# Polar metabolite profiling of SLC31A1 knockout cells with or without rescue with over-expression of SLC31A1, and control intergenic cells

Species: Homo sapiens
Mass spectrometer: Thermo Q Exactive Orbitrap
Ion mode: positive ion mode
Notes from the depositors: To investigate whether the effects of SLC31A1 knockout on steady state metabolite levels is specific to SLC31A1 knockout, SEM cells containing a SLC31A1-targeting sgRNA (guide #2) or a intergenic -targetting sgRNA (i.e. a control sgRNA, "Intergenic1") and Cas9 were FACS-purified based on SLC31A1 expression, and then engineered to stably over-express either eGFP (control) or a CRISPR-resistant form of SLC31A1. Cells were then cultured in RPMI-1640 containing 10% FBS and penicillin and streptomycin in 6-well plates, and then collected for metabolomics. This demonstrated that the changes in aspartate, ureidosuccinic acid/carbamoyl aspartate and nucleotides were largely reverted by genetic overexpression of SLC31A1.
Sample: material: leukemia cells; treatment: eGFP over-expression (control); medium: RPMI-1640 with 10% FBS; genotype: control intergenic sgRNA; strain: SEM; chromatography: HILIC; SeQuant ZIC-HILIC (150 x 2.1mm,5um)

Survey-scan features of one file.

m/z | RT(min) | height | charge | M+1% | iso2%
766.546 | 11.04 | 4.4e5 | - | - | -
830.757 | 11.04 | 4.4e5 | - | - | -
708.368 | 11.04 | 3.5e5 | - | - | -
124.041 | 11.04 | 2.1e5 | - | - | -
708.224 | 11.04 | 2.1e5 | - | - | -
906.190 | 11.04 | 1.9e5 | - | - | -
766.390 | 11.04 | 1.7e5 | - | - | -
580.948 | 11.04 | 1.5e5 | - | - | -
269.099 | 11.04 | 1.5e5 | - | - | -
546.999 | 11.06 | 1.9e6 | 1 | 22 | 17
706.513 | 11.06 | 1.7e6 | - | - | -
551.953 | 11.06 | 1.2e6 | 1 | 29 | 20
830.675 | 11.06 | 7.0e5 | - | - | -
618.575 | 11.06 | 5.4e5 | - | - | -
348.070 | 11.06 | 4.4e5 | - | - | -
563.922 | 11.06 | 4.0e5 | - | - | -
141.051 | 11.06 | 3.1e5 | - | - | -
560.925 | 11.06 | 3.0e5 | - | - | -
720.080 | 11.06 | 2.6e5 | - | - | -
601.951 | 11.06 | 2.4e5 | - | - | -
553.060 | 11.06 | 2.2e5 | - | - | -
586.976 | 11.06 | 1.9e5 | - | - | -
987.913 | 11.06 | 1.7e5 | - | - | -
194.084 | 11.09 | 8.9e5 | - | - | -
567.970 | 11.09 | 6.9e5 | 1 | 20 | -
507.963 | 11.09 | 4.6e5 | - | - | -
192.050 | 11.09 | 4.3e5 | - | - | -
139.018 | 11.09 | 4.1e5 | - | - | -
830.925 | 11.09 | 3.6e5 | - | - | -
620.072 | 11.09 | 3.3e5 | - | - | -
611.977 | 11.09 | 3.0e5 | - | - | -
767.086 | 11.09 | 3.0e5 | - | - | -
533.999 | 11.09 | 3.0e5 | - | - | -
988.515 | 11.09 | 2.9e5 | - | - | -
508.053 | 11.09 | 2.7e5 | - | - | -
766.468 | 11.09 | 2.6e5 | - | - | -
233.077 | 11.09 | 2.4e5 | - | - | -
545.960 | 11.09 | 2.1e5 | - | - | -
905.917 | 11.09 | 1.9e5 | - | - | -
213.094 | 11.09 | 1.8e5 | - | - | -
713.219 | 11.09 | 1.8e5 | - | - | -
164.121 | 11.09 | 1.6e5 | - | - | -
708.511 | 11.12 | 4.6e5 | - | - | -
346.124 | 11.12 | 3.8e5 | - | - | -
712.294 | 11.12 | 2.6e5 | - | - | -
906.099 | 11.12 | 1.9e5 | - | - | -
282.082 | 11.12 | 1.8e5 | - | - | -
948.709 | 11.12 | 1.8e5 | - | - | -
337.172 | 11.12 | 1.6e5 | - | - | -
507.952 | 11.12 | 1.6e5 | - | - | -
261.072 | 11.14 | 3.4e5 | - | - | -
308.098 | 11.14 | 3.2e5 | - | - | -
240.142 | 11.14 | 2.6e5 | - | - | -
141.085 | 11.14 | 2.4e5 | - | - | -
830.258 | 11.14 | 1.8e5 | - | - | -
912.004 | 11.14 | 1.6e5 | - | - | -
737.994 | 11.17 | 8.0e5 | 1 | 32 | 24
759.976 | 11.17 | 2.3e5 | - | - | -
259.056 | 11.17 | 1.9e5 | - | - | -
279.071 | 11.17 | 1.5e5 | - | - | -
584.089 | 11.20 | 2.5e6 | 1 | 18 | -
281.099 | 11.20 | 5.1e5 | - | - | -
567.062 | 11.20 | 2.7e5 | - | - | -
342.139 | 11.20 | 2.4e5 | - | - | -
176.037 | 11.20 | 2.0e5 | - | - | -
97.028 | 11.20 | 1.9e5 | - | - | -
210.061 | 11.22 | 1.8e6 | - | - | -
314.108 | 11.22 | 2.7e5 | - | - | -
426.991 | 11.22 | 2.6e5 | - | - | -
708.654 | 11.22 | 1.8e5 | - | - | -
291.082 | 11.22 | 1.7e5 | - | - | -
270.083 | 11.22 | 1.6e5 | - | - | -
249.072 | 11.22 | 1.5e5 | - | - | -
236.076 | 11.25 | 8.5e5 | - | - | -
589.045 | 11.25 | 6.0e5 | 1 | 20 | -
206.066 | 11.25 | 5.7e5 | - | - | -
319.063 | 11.25 | 4.7e5 | - | - | -
366.096 | 11.25 | 2.8e5 | - | - | -
223.046 | 11.25 | 2.5e5 | - | - | -
619.948 | 11.25 | 2.3e5 | - | - | -
252.071 | 11.25 | 2.1e5 | - | - | -
222.061 | 11.25 | 2.0e5 | - | - | -
611.026 | 11.25 | 1.9e5 | - | - | -
620.199 | 11.25 | 1.6e5 | - | - | -
231.061 | 11.28 | 7.7e5 | - | - | -
266.088 | 11.28 | 5.2e5 | - | - | -
231.011 | 11.28 | 3.0e5 | - | - | -
369.100 | 11.28 | 3.0e5 | - | - | -
720.366 | 11.28 | 2.0e5 | - | - | -
137.071 | 11.28 | 1.7e5 | - | - | -
100.039 | 11.28 | 1.6e5 | - | - | -
175.144 | 11.30 | 1.4e6 | 1 | 9 | -
319.113 | 11.30 | 9.7e5 | 1 | 12 | -
252.993 | 11.30 | 6.4e5 | - | - | -
140.143 | 11.30 | 4.1e5 | - | - | -
538.084 | 11.30 | 1.9e5 | - | - | -
831.588 | 11.30 | 1.7e5 | - | - | -
344.109 | 11.30 | 1.6e5 | - | - | -
191.066 | 11.33 | 6.6e5 | - | - | -
744.083 | 11.33 | 6.2e5 | 1 | 25 | -
